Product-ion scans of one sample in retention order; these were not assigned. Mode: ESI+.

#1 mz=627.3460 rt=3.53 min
136.0740 11
169.1338 10
201.1216 14
213.1273 10
215.0993 9
215.1383 54
217.1181 9
229.1526 10
243.1331 100
244.1347 21
342.1944 9
401.2363 9
457.2291 17
624.0330 22

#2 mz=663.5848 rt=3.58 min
129.1032 26
141.0649 9
169.0594 11
186.0876 29
187.1068 8
229.1537 100
230.1576 14
243.1093 11
295.1027 7
345.1365 11
357.1457 6
454.1661 9
458.2258 5
661.3126 8

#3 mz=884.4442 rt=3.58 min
207.0640 40
213.1301 39
229.1491 100
230.1574 55
486.2718 47
490.2469 37
500.2448 35
599.3409 46
601.2973 52
610.2545 35
617.2352 37
639.3305 41
672.2954 36
673.2988 35

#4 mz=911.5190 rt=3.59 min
198.1357 7
204.0864 7
216.1005 14
229.1511 20
278.1170 9
351.1194 8
395.2350 8
581.3506 8
608.3216 7
614.3492 14
615.3494 15
622.3189 7
813.4583 10
911.5195 100

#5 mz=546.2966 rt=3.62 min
86.0992 32
120.0826 41
136.0753 34
186.1254 27
187.1090 26
214.1177 100
215.1253 33
229.1247 29
234.1234 29
263.1398 46
284.1591 61
431.2299 44
531.2870 25
546.2896 28

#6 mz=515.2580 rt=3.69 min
104.0533 19
120.0811 20
191.1173 8
206.0981 23
207.1074 7
248.1591 12
251.1210 100
252.1236 13
253.1175 6
279.1171 22
282.1445 6
350.1540 8
446.2636 34
447.2661 8

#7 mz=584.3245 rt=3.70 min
86.0986 11
120.0774 20
183.1481 100
211.1427 64
212.1443 11
215.1345 17
219.1448 13
229.1182 11
229.1501 12
261.1516 19
286.1755 12
308.1966 14
479.2583 40
479.7521 17

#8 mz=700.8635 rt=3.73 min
129.1007 5
136.0778 9
183.1496 7
185.0893 6
187.1051 4
201.1224 4
211.1435 4
229.1541 100
230.1538 11
249.1584 12
277.1501 5
316.1871 13
317.1942 4
357.1806 4

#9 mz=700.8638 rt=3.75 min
136.0748 8
157.0957 4
183.1500 11
185.0922 6
208.0707 4
211.1440 4
229.1541 100
230.1547 13
249.1578 9
277.1560 14
316.1805 15
374.2091 5
487.2918 4
571.2790 4

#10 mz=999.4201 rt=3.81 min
147.1098 18
234.1423 100
272.1223 15
387.1437 51
420.2220 50
545.2316 18
573.2242 56
574.2310 25
630.2432 45
631.2523 16
793.3152 41
794.3090 19
817.3787 24
999.4182 16

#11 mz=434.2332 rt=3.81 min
102.0566 30
110.0698 21
120.0824 47
129.1002 81
143.0447 23
173.1259 22
201.1228 31
215.1191 22
215.1368 30
217.0789 36
226.1156 39
232.1385 53
244.1280 35
345.2205 100

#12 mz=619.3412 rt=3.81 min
120.0810 5
145.0281 16
173.1243 4
177.0538 100
178.0574 11
265.1522 4
314.1479 4
332.1596 6
441.1878 5
455.9885 4
475.9897 5
477.9878 7
540.0063 23
558.0146 7

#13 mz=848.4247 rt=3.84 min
172.0740 6
215.1388 8
228.0621 100
229.0621 8
328.1837 6
429.1950 8
443.2144 17
514.2881 5
542.2828 25
543.2750 6
844.4727 14
845.3748 6
845.4769 16
846.4582 9

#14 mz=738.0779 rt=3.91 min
215.1396 20
229.1505 15
263.0949 24
268.1586 16
297.1511 100
314.1328 17
357.1710 19
384.1846 14
385.1737 38
402.1923 19
507.1780 25
513.2241 25
606.2384 33
607.2437 18

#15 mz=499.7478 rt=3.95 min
86.0966 21
136.0750 17
143.1191 20
171.1120 36
171.1489 9
199.1419 16
201.1235 100
202.1280 12
217.0832 11
229.1147 15
231.1673 16
270.1795 52
278.1527 13
380.1431 20

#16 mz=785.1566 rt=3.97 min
136.0786 15
183.1484 20
190.0546 6
211.1402 6
229.1548 59
249.1578 100
250.1625 19
277.1528 48
278.1537 13
374.2030 8
482.2675 7
517.2704 8
597.3321 7
783.4091 8

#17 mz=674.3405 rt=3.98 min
101.0719 6
147.0752 7
173.1263 9
203.1065 8
215.1390 100
216.1394 12
227.1740 8
229.1546 14
233.1281 6
243.1350 6
279.1174 6
366.1278 11
411.2271 6
672.3075 6

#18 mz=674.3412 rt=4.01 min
120.0814 23
136.0752 23
169.1372 13
201.1218 29
213.1189 16
215.1384 100
216.1417 13
243.1349 14
245.1221 15
263.1371 13
314.2060 13
413.2075 13
463.2517 35
674.3447 60

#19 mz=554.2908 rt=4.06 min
86.0909 14
102.0572 14
110.0722 16
120.0802 24
129.1007 14
136.0752 20
147.1096 17
167.0819 17
187.1391 28
201.1226 63
215.1379 59
229.1517 100
243.1363 19
244.1666 18

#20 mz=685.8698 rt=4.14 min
86.0982 20
129.1015 24
187.1447 100
197.1273 52
207.1119 21
215.1373 94
216.1423 19
235.1081 30
310.2104 96
311.2113 25
328.2215 21
343.1945 64
444.2461 29
652.3372 35

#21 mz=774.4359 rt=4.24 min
120.0833 16
136.0779 15
187.0841 10
189.1211 9
197.1263 10
228.1342 10
229.1193 14
229.1547 100
247.1388 11
419.2264 10
433.2068 25
447.2148 12
518.2954 19
546.2914 30

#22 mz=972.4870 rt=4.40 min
388.0950 12
472.2915 10
473.3201 6
501.1861 35
502.1866 11
572.2220 73
573.2252 20
643.2565 100
644.2589 25
645.2679 8
716.2806 7
756.3418 53
757.3452 24
855.4093 24

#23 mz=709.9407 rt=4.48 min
86.0979 9
120.0787 9
173.0930 12
185.1631 100
186.1689 12
213.1585 70
214.1181 42
214.1612 10
244.1653 24
299.2081 19
314.2069 15
327.1979 19
357.2509 10
367.2377 11

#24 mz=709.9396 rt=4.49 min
86.0967 10
173.0936 6
185.1638 100
186.1234 6
186.1679 17
213.1587 74
214.1183 39
214.1634 8
215.1198 6
244.1615 15
299.2023 13
314.2054 17
327.1989 22
367.2338 8

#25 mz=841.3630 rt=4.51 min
207.0639 11
211.1427 10
229.1542 100
230.1505 20
247.1051 15
254.1124 12
272.1188 9
273.1249 10
286.1906 11
360.2147 11
392.2167 16
526.3049 11
626.3534 9
841.3647 26

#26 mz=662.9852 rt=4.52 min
119.0817 12
120.0785 10
195.0763 13
202.1151 13
212.1004 10
213.0918 10
230.1110 100
231.1172 9
263.1401 18
294.1809 9
296.1253 9
322.0888 10
435.1746 13
518.2587 10

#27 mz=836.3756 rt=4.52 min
136.0737 11
159.0920 5
201.0846 5
215.1348 5
229.1530 100
230.1561 14
251.1045 7
254.1172 9
272.1245 10
274.1013 10
387.1498 8
392.2167 7
573.2391 7
630.2577 5

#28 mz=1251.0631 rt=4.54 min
161.0332 4
229.1520 100
230.1547 21
352.0980 5
392.2148 21
393.2176 7
505.2930 5
841.6664 4
1128.4758 5
1128.5347 5
1129.5195 5
1190.9442 5
1202.4612 6
1243.0591 5

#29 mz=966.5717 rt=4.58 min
244.1612 100
357.2451 64
385.2383 43
462.2616 22
470.3215 30
480.2722 21
495.2816 19
513.2964 68
570.3209 35
726.3953 75
839.4089 19
839.4916 91
840.4809 27
966.5777 92

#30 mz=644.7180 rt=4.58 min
86.0954 21
183.1077 18
201.1174 38
212.0995 63
214.1144 28
215.1314 31
244.1588 100
296.1899 33
297.1900 17
325.1793 30
357.2390 22
470.3305 19
554.2358 34
640.4287 32

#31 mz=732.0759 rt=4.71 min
129.1038 14
136.0819 8
147.0803 8
177.0512 10
187.1082 8
203.1393 9
207.0645 8
213.1245 9
215.1448 16
229.1198 12
244.1280 100
245.1312 23
382.1751 7
405.1826 7

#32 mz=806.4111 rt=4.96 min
120.0781 17
175.1102 16
186.0877 16
214.1203 14
232.1291 89
303.1652 89
330.1293 49
331.1425 19
401.1673 100
402.1798 17
416.2501 18
500.2343 59
587.2521 19
716.3293 18

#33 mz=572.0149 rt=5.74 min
86.0982 9
151.1141 8
152.0818 7
192.1076 7
201.1208 7
227.1595 8
233.1669 9
303.1104 7
369.2003 7
373.2588 8
375.2513 9
397.1663 9
397.2362 100
398.2422 28

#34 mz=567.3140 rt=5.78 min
86.0980 11
112.0862 9
124.1206 8
151.0794 8
173.1303 9
175.0889 8
191.1082 9
198.0867 67
199.0944 23
226.0865 100
227.0918 17
318.1205 8
339.1714 17
493.5358 8

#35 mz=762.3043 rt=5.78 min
86.0962 4
120.0826 4
129.1060 5
184.0722 6
201.1226 4
240.1214 4
241.1366 8
299.0655 4
299.1384 58
300.1411 10
475.1707 100
476.1273 6
476.1774 24
477.1745 9

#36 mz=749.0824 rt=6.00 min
86.0978 9
119.0813 6
120.0845 9
129.1013 8
215.1370 30
234.1216 11
262.1180 9
302.1318 8
383.2413 6
415.2073 13
437.1935 100
438.1894 10
577.3704 7
715.4332 10

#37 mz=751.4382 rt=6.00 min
110.0769 7
120.0814 16
129.1035 17
143.1213 6
175.0841 8
201.1181 7
234.1236 18
235.1258 8
334.2129 8
377.1522 8
437.1913 100
438.1960 18
439.1983 8
602.3507 8

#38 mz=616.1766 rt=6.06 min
93.0762 5
102.0551 6
120.0819 5
129.1011 5
166.0885 5
225.1077 6
245.1603 5
283.0165 5
299.1491 5
557.1634 44
558.1668 22
559.1597 6
614.1815 11
616.1771 100

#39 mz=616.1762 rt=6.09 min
110.0764 1
120.0829 4
129.1021 2
175.1208 2
207.2189 1
266.0772 1
498.1402 1
555.1673 3
557.1603 30
558.0447 2
558.1702 16
559.1656 3
614.1795 5
616.1742 100

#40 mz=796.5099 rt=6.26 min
101.0747 9
104.1065 30
136.0778 6
151.0094 6
159.0995 6
254.1548 6
311.2516 6
457.2291 51
458.2367 9
516.2490 7
516.3047 100
517.2522 6
517.3029 30
688.8738 5

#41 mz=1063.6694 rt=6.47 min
104.1079 42
184.0726 38
483.2437 24
520.3406 84
521.3438 25
542.3224 100
543.3278 30
544.3391 84
545.3375 23
566.3182 8
568.3386 12
623.4355 6
1061.6647 14
1063.6738 19

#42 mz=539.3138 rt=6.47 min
86.0962 3
104.1082 67
146.9819 14
161.1318 2
184.0746 6
337.2102 2
337.2711 3
359.2472 2
439.1849 2
473.1942 3
483.2469 100
484.2440 8
502.2472 2
502.3344 3

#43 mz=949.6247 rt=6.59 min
184.0730 100
185.0770 6
478.3279 3
496.3400 93
497.3415 23
498.2568 4
498.3400 4

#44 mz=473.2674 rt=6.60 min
143.1052 3
164.0067 4
176.9928 4
195.0013 6
270.9260 3
313.2747 16
415.2220 14
433.1255 4
433.2310 100
434.2161 3
434.2362 6
449.1931 12
450.2009 3
467.2094 3

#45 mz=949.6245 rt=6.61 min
104.0598 5
136.0725 6
184.0728 100
185.0761 6
303.1577 5
365.2299 5
373.2368 5
454.2876 8
494.3156 5
496.3376 98
497.3438 29
498.2563 17
498.3464 15
518.3165 10

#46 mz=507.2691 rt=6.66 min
86.0975 18
104.1082 32
125.0004 23
172.9514 9
176.9901 45
184.0735 100
185.0765 14
190.9626 10
195.0036 56
246.9872 10
313.2705 32
459.2421 8
496.3413 9
507.2712 15

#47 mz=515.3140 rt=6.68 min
86.0961 2
104.1079 53
146.9817 7
240.0995 2
313.2728 8
459.2479 100
460.2496 5
478.3293 6
479.3286 3
515.3159 3

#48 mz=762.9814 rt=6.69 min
104.1076 100
105.1052 3
106.1150 4
184.0740 2
459.2506 10
460.2533 2
478.3346 5
496.3398 9
497.3285 3
510.3377 2
510.3696 3
518.3199 56
519.3263 11
762.9893 7

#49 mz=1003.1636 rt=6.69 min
496.3376 100
497.3428 31
498.3470 4
499.3484 3
518.2660 5
518.3218 89
519.3188 24
520.3362 5
599.4336 3
991.5900 3
991.6780 40
992.6820 23
993.6740 9
994.6909 3

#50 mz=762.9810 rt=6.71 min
104.0854 4
104.1073 66
129.1057 5
148.0680 4
184.0742 7
459.2488 13
460.2454 4
478.3333 4
496.3380 17
497.3255 5
510.3486 6
515.3351 4
518.3235 100
519.3224 21

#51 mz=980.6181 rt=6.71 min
104.1077 12
184.0744 10
185.0725 2
478.3275 3
496.3386 100
497.3422 37
498.3469 9

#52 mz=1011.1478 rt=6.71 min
104.1090 10
440.3318 4
480.3109 4
496.3417 52
497.2725 3
497.3444 8
498.3380 6
510.3645 3
518.3232 100
519.3264 20
520.3325 3
524.2968 4
925.9474 3
1007.9424 3

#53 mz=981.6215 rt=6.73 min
104.1085 29
105.1154 5
184.0747 10
215.1432 4
339.2855 9
459.2470 6
480.3195 5
496.3356 100
497.3381 45
498.3405 20
499.3505 8
502.2938 51
503.2903 16
518.3204 11

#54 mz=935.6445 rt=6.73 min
104.1047 5
184.0707 6
201.1267 6
203.1166 5
231.1048 5
339.2868 11
342.0359 5
496.2673 5
496.3393 100
497.3391 27
498.3521 9
503.2751 4
518.3236 7
931.6388 5

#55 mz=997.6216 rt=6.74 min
104.0861 4
104.1054 12
184.0722 61
459.2547 15
496.3361 42
497.3369 16
498.3478 9
502.2927 4
518.2604 15
518.3174 100
519.3238 25
522.3546 32
524.2697 9
620.3745 4

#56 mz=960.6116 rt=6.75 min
184.0725 41
216.0588 6
308.2958 4
339.2887 52
340.2898 10
438.2978 12
462.2995 18
480.3059 100
481.3134 26
482.3173 8
502.2891 4
522.3558 28
523.3645 9
524.2830 5

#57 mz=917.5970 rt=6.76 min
198.0511 4
216.0602 4
284.2943 4
339.2895 41
340.2897 11
419.2520 5
420.2857 5
438.2975 55
439.3010 12
462.2963 17
463.2934 4
480.3073 100
481.3121 22
482.3151 6

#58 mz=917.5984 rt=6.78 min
216.0601 7
284.2907 9
308.2902 8
339.2878 49
340.2925 12
420.2853 7
438.2973 68
439.2999 22
462.2954 21
480.3070 100
481.3156 23
482.2637 12
482.3019 12
483.2631 7

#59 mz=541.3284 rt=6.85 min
86.0986 6
104.1075 68
105.1129 2
146.9822 8
184.0731 2
339.2169 2
339.2873 8
485.2636 100
486.2646 9
504.2775 3
504.3412 6

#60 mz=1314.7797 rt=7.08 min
341.3031 5
526.3138 100
527.3198 20
528.3291 5
1051.6259 25
1052.6282 17
1053.6099 3

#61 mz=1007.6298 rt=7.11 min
341.2474 2
341.3041 100
342.3085 22
343.3105 2
482.3234 25
483.3255 8
484.3321 3
526.3065 3
548.2968 3

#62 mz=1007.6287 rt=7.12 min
106.0503 2
198.0506 2
216.0681 2
341.3056 100
342.3091 19
343.3077 3
421.2797 2
464.3152 2
482.3268 37
483.3317 11
526.3168 6

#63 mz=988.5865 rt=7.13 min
106.0526 22
107.0518 6
173.0235 7
341.2622 10
341.3052 100
342.3068 18
354.3038 8
355.2929 9
421.2681 33
422.2634 13
445.2684 6
508.3015 22
526.3070 49
598.2714 6

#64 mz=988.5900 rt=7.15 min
88.0421 6
106.0503 14
260.0488 6
341.3049 100
342.3072 18
343.3098 10
354.3166 7
421.2705 42
422.2776 8
508.3015 36
509.3056 11
526.3140 46
527.3172 19
528.3125 7

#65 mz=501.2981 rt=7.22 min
120.9661 4
186.0830 2
194.9991 5
308.9409 3
341.3051 19
364.9626 2
443.2510 11
459.2060 3
461.1726 2
461.2607 100
462.2569 5
477.2259 8
495.2498 3

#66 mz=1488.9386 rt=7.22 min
342.3228 5
482.2573 5
482.3249 100
483.3279 43
484.3275 6
526.3188 8
963.6483 74
964.6425 40
965.6147 8
1007.6159 20
1008.5898 9
1008.6467 17
1009.6383 5
1488.9402 7

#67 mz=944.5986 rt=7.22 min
155.1156 5
173.0843 5
216.0616 14
310.3010 5
341.3022 88
342.2764 6
342.3113 10
343.3044 7
421.2687 8
464.3116 41
465.3181 11
482.2265 5
482.3234 100
483.3261 32

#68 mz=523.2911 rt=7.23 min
88.0420 3
98.9855 2
104.1075 2
106.0508 4
155.0103 17
173.0201 8
184.0722 39
185.0761 2
260.0496 5
267.2657 7
341.3035 100
342.3073 5
354.3003 7
421.2720 8

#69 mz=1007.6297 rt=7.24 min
184.0738 6
216.0661 3
341.3046 30
342.3070 6
421.2708 4
464.3138 18
465.3185 5
482.3228 100
483.3252 26
484.3284 4
524.3746 7
525.3738 3
526.3140 6
527.3169 2

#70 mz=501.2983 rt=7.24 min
120.9651 9
176.9662 3
176.9901 3
185.0514 2
195.0045 9
341.3047 13
381.2918 3
428.2049 3
443.2485 9
461.1693 3
461.2627 100
462.2642 5
477.2299 8
495.2454 3

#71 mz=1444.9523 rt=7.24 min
341.3025 9
372.3479 5
482.3226 95
483.3294 21
484.3289 5
963.6427 100
964.6475 69
965.6274 16
966.5982 5
966.6628 6
967.6681 5

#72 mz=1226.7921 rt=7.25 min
341.3159 5
465.3214 5
482.2627 7
482.3265 100
483.3262 39
504.3046 14
505.3145 8
508.2909 5
526.3018 8
546.3610 5
963.6541 16
964.6384 16
965.6382 8

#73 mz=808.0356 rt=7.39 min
104.0554 3
104.1095 43
105.1127 6
487.2766 9
524.3039 3
524.3746 13
546.2833 4
546.3542 100
547.3513 21
548.3416 9
805.0254 5

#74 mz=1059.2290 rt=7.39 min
227.1755 4
229.1550 4
524.3706 100
525.3734 14
526.3904 4
546.3574 70
547.3552 13
548.3506 5
627.4769 7
1047.7249 52
1048.6506 4
1048.7380 26
1049.7452 9
1050.7235 6

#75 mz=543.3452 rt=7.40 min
86.0963 4
104.1070 51
146.9807 7
341.3095 6
487.2782 100
488.2824 7
506.3689 4

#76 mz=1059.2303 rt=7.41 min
104.1106 5
466.3279 5
524.3712 43
525.3703 22
526.3702 13
546.3532 100
547.3600 14
548.3541 7
1047.7401 21
1048.7429 23
1050.7657 5

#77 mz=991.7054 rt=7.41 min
104.1067 6
184.0741 10
466.3265 2
506.3594 2
524.2897 4
524.3685 100
525.3746 33
526.3760 6
546.3557 2

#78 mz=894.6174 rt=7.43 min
104.1088 35
105.1105 5
184.0726 5
205.0706 4
213.0913 3
294.2518 5
466.3351 4
467.3333 4
487.2769 24
524.3750 4
546.3491 100
547.2949 7
547.3508 18
892.9879 4

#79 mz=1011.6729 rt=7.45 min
104.1075 9
184.0741 16
467.3326 7
487.2760 17
489.3014 7
524.3234 7
524.3712 20
525.3676 8
546.2838 10
546.3512 100
547.3569 24
548.2983 16
548.3690 13
549.2759 6

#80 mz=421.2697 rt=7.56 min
98.9435 6
98.9849 54
110.0718 6
135.1161 7
136.9984 9
155.0106 100
162.0928 6
183.0419 28
224.9687 5
260.2017 6
309.9486 5

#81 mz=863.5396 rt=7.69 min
148.9974 7
183.0441 8
313.2709 13
421.2694 5
425.2669 11
426.2690 5
461.2625 100
462.2149 9
462.2621 31
463.2733 9
483.2450 39
484.2190 6
487.2807 12
488.2904 5

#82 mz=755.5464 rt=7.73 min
377.2678 17
378.2726 6
401.2644 100
402.2683 32
403.2696 7

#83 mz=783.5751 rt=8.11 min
107.8713 7
146.9819 15
184.0743 100
257.2444 7
367.1986 10
373.2115 77
374.2109 19
401.2667 12
403.2820 92
404.2895 22
453.2354 36
455.2170 7
455.2546 19
457.3187 6

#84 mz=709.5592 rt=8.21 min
349.2090 4
353.2657 100
354.2687 21
355.2705 4
377.2661 3
379.2816 72
380.2842 22
381.2886 2

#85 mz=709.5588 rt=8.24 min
136.0769 4
225.1076 4
346.2258 3
348.1418 3
349.2138 11
350.2097 7
351.2271 7
353.2643 100
354.2695 16
355.2623 4
377.2627 5
379.2811 88
380.2865 25
410.3026 4

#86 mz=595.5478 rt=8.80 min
89.0409 8
95.0199 7
95.0873 11
121.1009 10
133.0996 8
171.0923 6
258.0176 8
295.2821 7
313.2901 10
325.2072 8
331.3057 7
577.5333 12
578.5414 13
595.5502 100

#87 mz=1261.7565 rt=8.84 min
154.0857 3
186.0766 15
204.0569 3
204.0856 19
366.1370 100
367.1382 6
513.2780 3
572.5402 5

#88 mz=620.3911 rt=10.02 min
154.0856 13
204.9726 14
290.9233 13
331.9528 15
332.9417 19
393.9532 20
393.9774 23
413.9743 33
415.9682 20
455.9826 14
475.9918 23
477.9923 30
540.0045 100
558.0322 31

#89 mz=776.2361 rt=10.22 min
223.0643 31
225.0416 21
281.0499 13
285.0126 26
297.0803 36
299.0639 53
300.0567 14
355.0676 100
356.0663 37
357.0691 21
359.0250 58
360.0265 14
371.1033 31
429.0848 33

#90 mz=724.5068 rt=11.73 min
162.0479 4
254.8203 4
495.2604 6
551.3345 9
552.3348 5
607.3915 17
663.4409 13
664.4573 8
685.3492 8
685.4347 100
686.2780 6
686.3109 5
686.4409 41
687.4462 7

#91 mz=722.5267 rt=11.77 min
80.9510 3
99.0468 5
154.0623 4
256.8167 3
495.2634 6
551.3371 14
552.3267 6
607.3944 31
608.3879 8
663.4600 19
664.4492 8
685.4393 100

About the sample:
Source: Mus musculus
Acquired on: maXis
Sample: material: caecum; health: healthy; background: antibiotic treated (ampicillin, vancomycin, neomycin, metronidazole); extract: methanol-water (7:3); method: C18 reverse phase, ESI positive, maXis Impact HD; treatment: gavage of Glycocholic acid
Project: Antibiotic Mice All Tissue
